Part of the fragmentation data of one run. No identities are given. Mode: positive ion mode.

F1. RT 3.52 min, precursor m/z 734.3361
# tall [>20%]
129.087 / 734.340 / 701.421 / 229.149 / 531.176 / 295.169 / 506.292 / 201.109
# medium [5-20%]
130.089 / 330.126

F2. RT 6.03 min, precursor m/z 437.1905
# tall [>20%]
437.189
# medium [5-20%]
303.111 / 86.077 / 53.017 / 171.054 / 124.993 / 121.078 / 183.036 / 161.077 / 201.105

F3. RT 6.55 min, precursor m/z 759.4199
# tall [>20%]
184.064 / 136.061 / 543.318
# medium [5-20%]
483.245 / 98.041 / 104.101 / 566.327 / 244.133 / 542.319 / 419.302

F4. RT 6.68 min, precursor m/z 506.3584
# tall [>20%]
184.062 / 104.090 / 337.264 / 364.280
# medium [5-20%]
95.070 / 86.077 / 184.092 / 78.012 / 150.073 / 94.053

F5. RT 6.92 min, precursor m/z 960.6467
# tall [>20%]
522.353 / 523.356
# medium [5-20%]
544.333 / 483.355 / 524.362 / 184.060 / 482.361 / 104.089 / 504.335
# short [<5%]
485.275

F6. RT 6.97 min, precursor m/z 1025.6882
# tall [>20%]
544.334 / 545.339
# medium [5-20%]
546.336 / 104.093 / 523.360 / 504.339 / 485.265 / 522.342 / 353.980 / 288.343

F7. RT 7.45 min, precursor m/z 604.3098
# tall [>20%]
487.275 / 546.349 / 104.090 / 488.279 / 341.295
# medium [5-20%]
120.070 / 146.975 / 186.115 / 518.181 / 98.969

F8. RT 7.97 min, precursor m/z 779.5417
# tall [>20%]
401.263 / 402.266
# medium [5-20%]
184.063
# short [<5%]
403.270

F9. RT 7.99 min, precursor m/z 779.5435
# tall [>20%]
401.261 / 184.061 / 389.298 / 402.262
# medium [5-20%]
599.502 / 361.267 / 591.529 / 584.425 / 175.071 / 336.072

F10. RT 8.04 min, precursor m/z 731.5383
# tall [>20%]
184.063 / 377.262 / 378.267
# medium [5-20%]
339.289 / 337.267 / 378.315 / 340.283 / 254.145 / 390.278 / 68.932

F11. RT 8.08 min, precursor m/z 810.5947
# tall [>20%]
184.062 / 207.985 / 184.087
# medium [5-20%]
146.969 / 185.068 / 405.315 / 751.602 / 341.295 / 177.102 / 437.828

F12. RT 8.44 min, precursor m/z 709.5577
# tall [>20%]
353.260 / 379.276 / 380.281 / 349.208 / 354.263
# medium [5-20%]
707.326 / 355.267 / 529.409 / 79.036 / 651.388

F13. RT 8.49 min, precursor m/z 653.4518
# tall [>20%]
349.207 / 350.209
# medium [5-20%]
341.301 / 417.192 / 353.139 / 245.212 / 204.071 / 337.094 / 345.009 / 429.287

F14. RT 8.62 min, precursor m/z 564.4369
# tall [>20%]
104.089 / 184.062 / 564.431 / 562.423 / 105.092 / 166.050
# medium [5-20%]
134.997 / 182.880 / 185.063 / 86.076

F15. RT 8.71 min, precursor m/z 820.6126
# tall [>20%]
184.062 / 185.069 / 631.566
# medium [5-20%]
767.579 / 226.010 / 820.624 / 382.999 / 374.234 / 326.944 / 757.549

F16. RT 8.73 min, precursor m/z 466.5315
# tall [>20%]
466.530 / 214.242
# medium [5-20%]
123.108 / 152.091 / 239.138 / 411.204 / 184.880 / 325.110 / 165.080 / 134.987

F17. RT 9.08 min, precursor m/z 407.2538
# tall [>20%]
196.101 / 407.252 / 197.107 / 103.035
# medium [5-20%]
235.858 / 308.181 / 106.056 / 260.854 / 120.074 / 363.181

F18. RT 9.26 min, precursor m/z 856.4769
# tall [>20%]
184.062 / 305.972 / 856.472
# medium [5-20%]
577.506 / 756.550 / 104.085 / 307.970 / 854.704 / 387.295 / 186.063

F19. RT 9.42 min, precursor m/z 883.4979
# tall [>20%]
184.064 / 573.481 / 756.552 / 305.974 / 698.464 / 757.544 / 146.966 / 603.535 / 195.136 / 339.287

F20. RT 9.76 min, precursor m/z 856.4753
# tall [>20%]
305.972 / 184.062 / 856.474 / 262.246 / 185.068 / 519.492 / 307.981 / 518.500 / 854.472 / 854.701

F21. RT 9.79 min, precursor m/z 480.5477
# tall [>20%]
480.546
# medium [5-20%]
86.042 / 226.946 / 242.278 / 378.995 / 281.134 / 452.301 / 271.151 / 338.106 / 343.939

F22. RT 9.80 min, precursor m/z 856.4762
# tall [>20%]
305.974 / 184.065 / 856.477 / 518.486
# medium [5-20%]
284.994 / 756.548 / 285.992 / 731.493 / 86.075 / 795.655

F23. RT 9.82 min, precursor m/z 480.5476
# tall [>20%]
480.547
# medium [5-20%]
228.263 / 184.870 / 172.062 / 149.030 / 308.188 / 80.930 / 225.105 / 478.519 / 420.268

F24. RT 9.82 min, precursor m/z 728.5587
# tall [>20%]
337.269 / 339.284 / 184.064 / 307.297 / 392.285 / 390.272 / 340.286 / 294.308 / 337.106 / 265.242

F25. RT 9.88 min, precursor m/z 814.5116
# tall [>20%]
184.062 / 207.989 / 757.549
# medium [5-20%]
756.546 / 146.967 / 185.067 / 758.510 / 628.526 / 757.514 / 697.479

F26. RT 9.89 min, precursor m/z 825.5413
# tall [>20%]
184.061 / 756.547 / 757.551 / 573.480 / 698.485 / 758.563 / 146.966
# medium [5-20%]
697.472 / 768.570 / 574.487

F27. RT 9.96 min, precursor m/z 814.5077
# tall [>20%]
184.062 / 756.550 / 757.544
# medium [5-20%]
186.069 / 341.301 / 605.546 / 207.988 / 146.966 / 627.533 / 629.635

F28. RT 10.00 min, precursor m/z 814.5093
# tall [>20%]
184.062 / 757.555 / 756.549 / 146.966 / 573.493
# medium [5-20%]
137.116 / 185.065 / 207.987 / 627.530 / 697.478

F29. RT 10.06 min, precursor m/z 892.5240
# tall [>20%]
756.547 / 757.568
# medium [5-20%]
453.308 / 697.476 / 117.076 / 332.224 / 305.977 / 721.671 / 458.686 / 723.054

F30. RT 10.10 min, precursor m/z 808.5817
# tall [>20%]
184.061 / 750.499 / 207.986 / 808.579 / 626.529 / 625.512
# medium [5-20%]
603.523 / 605.533 / 316.268 / 627.535

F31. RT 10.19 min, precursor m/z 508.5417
# tall [>20%]
508.544 / 160.026
# medium [5-20%]
256.259 / 441.296 / 216.942 / 137.046 / 363.377 / 464.525 / 506.550 / 176.054

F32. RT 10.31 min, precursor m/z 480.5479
# tall [>20%]
480.546
# medium [5-20%]
441.288 / 230.240 / 145.086 / 222.106 / 152.956 / 470.767 / 474.947 / 162.898 / 253.126

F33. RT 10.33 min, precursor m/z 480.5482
# tall [>20%]
480.547 / 184.883
# medium [5-20%]
134.992 / 258.273 / 256.290 / 191.169 / 270.314 / 218.914 / 343.215 / 111.102

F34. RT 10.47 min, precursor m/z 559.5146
# tall [>20%]
559.511
# medium [5-20%]
284.296 / 345.984 / 262.062 / 539.588 / 415.873 / 457.286 / 134.989 / 493.321 / 216.968

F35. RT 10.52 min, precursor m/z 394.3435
# tall [>20%]
394.342 / 134.082
# medium [5-20%]
323.251 / 135.083 / 106.046 / 204.892 / 90.958 / 180.960 / 329.094 / 118.924

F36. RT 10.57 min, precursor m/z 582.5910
# tall [>20%]
282.270 / 283.276 / 281.287
# medium [5-20%]
299.298 / 300.304 / 537.527 / 455.325 / 254.239 / 281.935 / 310.324

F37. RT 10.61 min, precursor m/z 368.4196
# tall [>20%]
368.418
# medium [5-20%]
324.316 / 283.260 / 203.137 / 100.068 / 121.048 / 325.340 / 123.855 / 189.105 / 195.962

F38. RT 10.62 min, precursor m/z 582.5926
# tall [>20%]
282.272 / 299.299 / 283.277 / 281.288 / 176.054 / 97.048
# medium [5-20%]
284.300 / 288.951 / 355.182 / 138.999

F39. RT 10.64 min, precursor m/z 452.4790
# tall [>20%]
452.478
# medium [5-20%]
90.959 / 228.218 / 168.057 / 239.139 / 335.202 / 130.112 / 450.970 / 185.118 / 320.036

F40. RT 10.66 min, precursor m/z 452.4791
# tall [>20%]
452.478 / 256.252 / 228.221 / 216.911
# medium [5-20%]
102.075 / 242.283 / 214.239 / 391.166 / 145.925 / 174.034

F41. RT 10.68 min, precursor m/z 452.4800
# tall [>20%]
452.477
# medium [5-20%]
256.255 / 228.221 / 200.188 / 103.991 / 89.061 / 134.005 / 202.888 / 224.063 / 316.338

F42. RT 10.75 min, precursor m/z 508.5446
# tall [>20%]
508.541
# medium [5-20%]
493.486 / 286.296 / 447.278 / 433.150 / 152.138 / 257.261 / 381.326 / 177.056 / 218.910

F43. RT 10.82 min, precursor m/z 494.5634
# tall [>20%]
494.565 / 90.957
# medium [5-20%]
216.911 / 184.881 / 162.991 / 173.981 / 140.902 / 149.105 / 162.050 / 80.932

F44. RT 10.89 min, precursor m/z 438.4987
# tall [>20%]
438.499
# medium [5-20%]
103.991 / 211.033 / 371.134 / 176.057 / 189.012 / 113.117 / 203.883 / 107.029 / 107.047

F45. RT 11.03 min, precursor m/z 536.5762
# tall [>20%]
282.271 / 536.571 / 299.298 / 281.291
# medium [5-20%]
283.274 / 218.909 / 120.974 / 90.957 / 411.314 / 431.191

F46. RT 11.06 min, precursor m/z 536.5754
# tall [>20%]
536.582 / 282.273 / 283.273 / 281.289 / 299.303
# medium [5-20%]
84.898 / 391.273 / 176.049 / 270.328 / 164.030

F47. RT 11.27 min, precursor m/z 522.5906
# tall [>20%]
522.598 / 134.986
# medium [5-20%]
175.940 / 191.972 / 206.766 / 240.265 / 80.930 / 195.036 / 253.863 / 260.947

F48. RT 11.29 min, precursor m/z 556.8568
# tall [>20%]
226.942 / 214.129 / 147.100 / 206.892 / 216.918 / 554.453 / 148.918 / 211.079 / 376.962 / 103.994

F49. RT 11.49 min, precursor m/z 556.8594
# tall [>20%]
226.941 / 158.955 / 554.427 / 352.897 / 203.121 / 87.027 / 85.082 / 227.960 / 134.990 / 176.052

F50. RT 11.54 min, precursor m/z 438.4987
# tall [>20%]
438.500 / 184.875
# medium [5-20%]
134.989 / 90.958 / 176.052 / 265.100 / 131.014 / 80.930 / 173.143 / 371.164

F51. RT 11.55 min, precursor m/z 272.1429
# tall [>20%]
148.073 / 230.128 / 231.118 / 229.095
# medium [5-20%]
170.052 / 106.048 / 228.133 / 188.081 / 107.041 / 172.085

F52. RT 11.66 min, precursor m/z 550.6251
# tall [>20%]
550.624 / 282.305
# medium [5-20%]
254.272 / 221.132 / 205.075 / 343.210 / 293.102 / 345.242 / 147.008 / 291.210

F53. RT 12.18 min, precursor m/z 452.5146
# tall [>20%]
452.513
# medium [5-20%]
91.110 / 270.300 / 103.992 / 189.041 / 213.948 / 148.920 / 82.925 / 90.958 / 240.842

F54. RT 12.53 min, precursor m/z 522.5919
# tall [>20%]
522.591 / 264.263
# medium [5-20%]
283.276 / 195.000 / 134.993 / 233.008 / 217.087 / 226.024 / 257.260 / 265.261

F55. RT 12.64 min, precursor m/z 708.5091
# tall [>20%]
607.389 / 551.325 / 663.450 / 552.330 / 495.260 / 608.400 / 664.454
# medium [5-20%]
708.500 / 200.941 / 226.941

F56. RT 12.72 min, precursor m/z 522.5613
# tall [>20%]
522.559 / 520.576 / 270.272
# medium [5-20%]
88.057 / 264.258 / 176.060 / 90.959 / 147.037 / 262.286 / 282.319

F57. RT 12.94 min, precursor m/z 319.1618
# tall [>20%]
319.161 / 213.105 / 214.116
# medium [5-20%]
212.093 / 278.161 / 223.899 / 277.126 / 262.118 / 222.085 / 278.129

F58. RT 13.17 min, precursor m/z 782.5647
# tall [>20%]
782.558 / 184.061 / 599.496 / 226.942 / 146.969 / 723.488 / 216.914 / 724.502 / 600.496 / 86.073

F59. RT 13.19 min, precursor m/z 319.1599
# tall [>20%]
319.159 / 213.102
# medium [5-20%]
278.133 / 262.102 / 237.106 / 238.104 / 107.049 / 261.102 / 279.131 / 303.176

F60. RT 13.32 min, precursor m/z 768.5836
# tall [>20%]
184.063
# medium [5-20%]
575.526 / 129.958 / 709.513 / 563.537 / 264.257 / 713.443 / 497.822 / 185.066 / 314.083

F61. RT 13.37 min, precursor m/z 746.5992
# tall [>20%]
184.062
# medium [5-20%]
606.544 / 185.065 / 605.546 / 437.217 / 204.028 / 105.051 / 173.924 / 97.085 / 104.095

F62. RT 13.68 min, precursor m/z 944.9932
# tall [>20%]
944.992 / 169.035 / 523.279 / 828.681 / 125.010 / 185.113 / 901.464 / 737.635 / 214.047 / 221.114

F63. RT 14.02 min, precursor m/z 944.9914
# tall [>20%]
944.995 / 825.628 / 729.151 / 764.256 / 140.051 / 740.651 / 601.835 / 873.848 / 562.764 / 637.003

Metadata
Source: Homo sapiens
Mass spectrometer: maXis
Preparation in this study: Sputum thawed, extracted with ethyl acetate/methanol or ethanol, diluted in methanol with ampicillin standard; UPLC Kinetex C18 column, 0.1% formic acid water/acetonitrile gradient, Bruker maXis impact qTOF.
Material: sputum
Method: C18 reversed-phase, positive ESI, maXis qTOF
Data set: Cross Sectional CF Sputum Samples
